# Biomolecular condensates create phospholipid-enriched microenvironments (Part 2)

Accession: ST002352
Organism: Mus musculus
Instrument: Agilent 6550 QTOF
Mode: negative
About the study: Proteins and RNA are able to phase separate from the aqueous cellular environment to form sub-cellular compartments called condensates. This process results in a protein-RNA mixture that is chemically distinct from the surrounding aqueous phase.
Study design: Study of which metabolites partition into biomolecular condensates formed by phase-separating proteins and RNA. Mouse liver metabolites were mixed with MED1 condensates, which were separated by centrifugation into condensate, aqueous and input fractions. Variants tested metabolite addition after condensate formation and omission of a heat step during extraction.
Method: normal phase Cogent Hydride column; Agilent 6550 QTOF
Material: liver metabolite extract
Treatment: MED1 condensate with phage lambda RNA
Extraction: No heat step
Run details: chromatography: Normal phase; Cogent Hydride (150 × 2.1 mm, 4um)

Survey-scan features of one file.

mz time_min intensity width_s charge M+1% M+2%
242.997 1.07 6.6e4 16 - - -
130.945 1.07 4.9e4 6 - - -
496.273 1.09 7.0e4 11 1 30 -
393.192 1.09 5.3e4 11 - - -
377.197 1.09 5.3e4 10 - - -
138.985 1.10 5.1e4 16 - - -
512.269 1.12 6.3e5 10 1 31 9
170.996 1.12 9.2e4 14 - - -
865.501 1.12 6.0e4 7 1 56 -
215.024 1.17 7.8e4 14 - - -
153.869 1.17 7.3e4 14 - - -
132.954 1.17 5.4e4 20 - - -
155.866 1.17 5.3e4 13 - - -
130.957 1.19 1.3e5 21 - - -
273.008 1.20 8.1e4 14 1 23 -
259.011 1.20 7.2e4 10 - - -
191.020 1.20 6.2e4 13 - - -
245.012 1.20 6.0e4 13 - - -
449.099 1.20 5.7e4 14 1 27 -
252.016 1.20 5.3e4 15 - - -
262.069 1.22 5.7e5 13 1 10 -
291.084 1.24 3.3e6 35 1 10 2
305.100 1.24 6.2e5 34 1 15 3
498.290 1.24 4.6e5 19 1 31 8
135.895 1.24 1.2e5 39 - - -
290.100 1.24 9.1e4 35 - - -
261.009 1.24 4.9e4 28 - - -
961.674 1.27 6.6e4 5 1 53 46
636.277 1.27 6.2e4 5 - - -
664.308 1.27 5.0e4 5 - - -
903.335 1.29 4.0e5 8 1 60 48
686.269 1.29 1.0e5 5 1 29 38
714.301 1.29 8.2e4 6 1 33 41
818.488 1.29 7.1e4 7 1 59 47
658.238 1.29 6.6e4 4 - - -
919.331 1.30 2.6e6 8 1 55 45
946.348 1.30 1.8e5 8 1 53 18
803.517 1.30 8.4e4 10 1 59 48
591.403 1.32 3.3e5 5 1 37 37
621.305 1.32 2.3e5 5 1 49 56
563.372 1.32 1.6e5 5 1 37 40
774.966 1.32 1.5e5 4 1 22 43
577.387 1.32 1.0e5 5 1 34 38
605.419 1.32 7.2e4 6 1 39 36
801.986 1.32 6.4e4 4 - - -
671.267 1.33 1.3e5 8 1 41 37
617.377 1.33 6.0e4 5 1 46 43
130.944 1.33 4.9e4 6 - - -
479.224 1.35 3.3e5 5 1 36 49
613.460 1.39 9.6e4 4 - - -
561.489 1.40 5.1e5 4 1 39 -
563.503 1.40 2.5e5 4 1 35 -
519.252 1.40 1.1e5 6 1 36 35
337.143 1.40 8.8e4 5 1 28 47
559.473 1.40 8.3e4 4 - - -
597.463 1.40 6.4e4 5 - - -
557.458 1.40 6.2e4 4 - - -
207.140 1.40 5.9e4 5 - - -
319.242 1.42 9.2e5 4 1 20 32
34.968 1.42 8.2e5 6 - - -
283.265 1.42 6.5e5 4 1 20 -
36.965 1.42 3.6e5 7 - - -
317.225 1.42 1.4e5 4 - - -
281.249 1.42 8.1e4 3 - - -
410.223 1.44 2.0e6 5 1 22 31
255.234 1.44 6.1e5 4 1 18 -
291.210 1.44 4.2e5 4 1 18 -
393.278 1.44 2.1e5 6 1 24 35
437.242 1.44 1.3e5 8 1 24 -
165.980 1.44 1.3e5 7 - - -
372.304 1.45 3.9e5 5 1 24 34
333.220 1.45 1.1e5 4 - - -
365.246 1.45 5.5e4 5 - - -
299.260 1.45 5.4e4 5 - - -
242.177 1.47 3.4e5 6 1 15 -
278.153 1.47 9.1e4 6 1 24 37
293.177 1.48 5.3e5 4 1 18 -
329.153 1.48 1.6e5 4 - - -
236.106 1.48 6.6e4 4 - - -
331.151 1.48 5.7e4 6 - - -
405.296 1.48 5.3e4 10 - - -
545.186 1.48 5.3e4 6 - - -
421.154 1.50 1.6e5 5 1 24 35
514.283 1.52 6.5e4 5 - - -
404.294 1.53 1.9e5 11 - - -
388.298 1.53 1.3e5 6 1 26 34
406.292 1.53 6.2e4 6 1 30 -
418.273 1.53 5.5e4 8 - - -
134.895 1.55 1.1e6 38 - - -
136.892 1.55 3.6e5 39 - - -
300.040 1.55 9.5e4 22 1 13 -
259.011 1.55 6.3e4 20 - - -
153.005 1.57 1.1e5 5 - - -
188.982 1.57 9.3e4 4 - - -
132.901 1.57 5.6e4 39 - - -
402.278 1.57 5.2e4 7 1 27 -
420.288 1.58 1.1e5 10 1 28 -
406.306 1.60 1.2e5 4 1 27 33
183.067 1.60 8.4e4 7 - - -
345.208 1.60 5.6e4 4 - - -
